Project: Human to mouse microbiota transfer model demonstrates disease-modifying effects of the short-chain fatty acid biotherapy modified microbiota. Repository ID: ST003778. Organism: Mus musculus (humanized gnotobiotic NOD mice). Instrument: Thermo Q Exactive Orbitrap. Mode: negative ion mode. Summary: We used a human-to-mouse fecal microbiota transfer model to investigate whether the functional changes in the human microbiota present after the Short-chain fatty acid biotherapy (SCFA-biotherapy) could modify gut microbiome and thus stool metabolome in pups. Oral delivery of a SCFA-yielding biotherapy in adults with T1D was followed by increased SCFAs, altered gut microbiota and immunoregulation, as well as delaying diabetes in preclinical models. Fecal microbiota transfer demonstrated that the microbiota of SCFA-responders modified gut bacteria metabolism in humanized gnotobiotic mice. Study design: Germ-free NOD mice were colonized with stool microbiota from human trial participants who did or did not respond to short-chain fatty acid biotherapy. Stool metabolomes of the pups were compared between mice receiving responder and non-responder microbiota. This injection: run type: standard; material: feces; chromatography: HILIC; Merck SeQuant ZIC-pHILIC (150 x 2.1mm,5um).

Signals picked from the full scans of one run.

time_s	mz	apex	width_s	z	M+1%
1599	94.993	9.6e4	36	-	-
1599	90.977	4.1e4	16	-	-
1599	489.788	3.1e4	42	-	-
1599	417.829	2.9e4	16	-	-
1600	200.933	6.6e4	412	-	-
1600	90.965	3.6e4	20	-	-
1601	612.734	4.3e4	17	-	-
1602	594.744	4.6e4	48	-	-
1602	290.867	4.5e4	96	-	-
1602	583.748	3.6e4	29	-	-
1602	633.721	3.3e4	23	-	-
1602	328.364	3.0e4	73	-	-
1603	477.784	4.7e4	27	-	-
1603	469.797	3.6e4	56	-	-
1603	503.796	3.5e4	42	-	-
1603	256.912	3.0e4	38	-	-
1604	286.895	5.4e4	200	-	-
1605	510.773	3.7e4	74	-	-
1605	636.730	3.4e4	13	-	-
1605	404.807	3.0e4	50	-	-
1606	100.004	1.3e5	68	-	-
1606	319.874	3.3e4	47	-	-
1608	686.707	3.1e4	5	-	-
1609	458.803	7.5e4	20	-	-
1609	90.980	5.2e4	16	-	-
1609	90.965	3.5e4	22	-	-
1609	580.743	3.4e4	36	-	-
1609	399.829	3.3e4	57	-	-
1609	714.687	3.0e4	13	-	-
1609	592.743	2.9e4	10	-	-
1610	389.845	3.4e4	39	-	-
1610	561.759	3.3e4	14	-	-
1610	317.882	3.1e4	49	-	-
1610	348.360	2.9e4	38	-	-
1611	533.774	4.4e4	33	-	-
1611	603.743	3.0e4	17	-	-
1611	433.827	3.0e4	14	-	-
1612	412.848	3.3e4	52	-	-
1612	536.782	2.9e4	14	-	-
1613	358.856	9.7e4	34	-	-
1613	341.868	6.5e4	26	-	-
1613	488.780	5.4e4	48	-	-
1613	522.778	3.7e4	13	-	-
1613	233.912	3.2e4	17	-	-
1614	312.901	2.9e4	15	-	-
1615	308.883	8.5e4	30	-	-
1615	350.869	6.2e4	26	-	-
1615	375.844	3.8e4	39	-	-
1615	130.964	3.6e4	170	-	-
1615	552.758	3.5e4	10	-	-
1615	449.802	3.3e4	55	-	-
1615	591.736	3.2e4	48	-	-
1615	383.853	2.9e4	29	-	-
1616	541.762	4.9e4	56	-	-
1616	544.770	4.1e4	24	-	-
1616	316.868	3.9e4	49	-	-
1616	141.966	3.6e4	13	-	-
1616	368.871	3.4e4	35	-	-
1616	603.741	3.1e4	8	-	-
1616	417.829	3.0e4	16	-	-
1616	200.942	2.9e4	179	-	-
1617	441.816	7.1e4	25	-	-
1617	90.981	4.0e4	14	-	-
1617	483.801	4.0e4	40	-	-
1617	361.864	3.8e4	24	-	-
1618	461.811	6.3e4	35	-	-
1618	391.842	6.0e4	35	-	-
1618	400.841	5.4e4	32	-	-
1618	553.769	4.7e4	45	-	-
1618	349.856	3.4e4	31	-	-
1619	494.800	7.5e4	42	-	-
1619	434.843	5.6e4	32	-	-
1619	366.844	4.8e4	47	-	-
1620	196.936	1.1e5	472	-	-
1620	94.993	9.4e4	12	-	-
1620	330.874	4.6e4	34	-	-
1620	453.824	4.6e4	37	-	-
1620	411.838	4.5e4	48	-	-
1620	90.966	3.4e4	13	-	-
1621	291.895	3.3e4	28	-	-
1621	564.765	2.8e4	9	-	-
1623	462.804	3.2e4	14	-	-
1624	174.909	7.1e4	9	-	-
1624	280.874	4.5e4	11	-	-
1625	108.937	1.1e5	9	-	-
1625	110.934	4.6e4	6	-	-
1625	157.976	3.9e4	7	-	-
1625	214.902	3.3e4	8	-	-
1626	136.015	3.5e4	21	-	-
1626	246.898	2.9e4	5	-	-
1626	144.030	5.1e4	49	-	-
1626	142.026	4.9e4	13	-	-
1626	240.881	4.7e4	6	-	-
1626	130.014	4.6e4	72	-	-
1626	145.971	3.0e4	7	-	-
1627	119.947	9.2e4	9	-	-
1627	101.981	6.5e4	17	-	-
1627	139.015	6.0e4	23	-	-
1627	180.926	5.6e4	8	-	-
1627	92.928	4.1e4	8	-	-
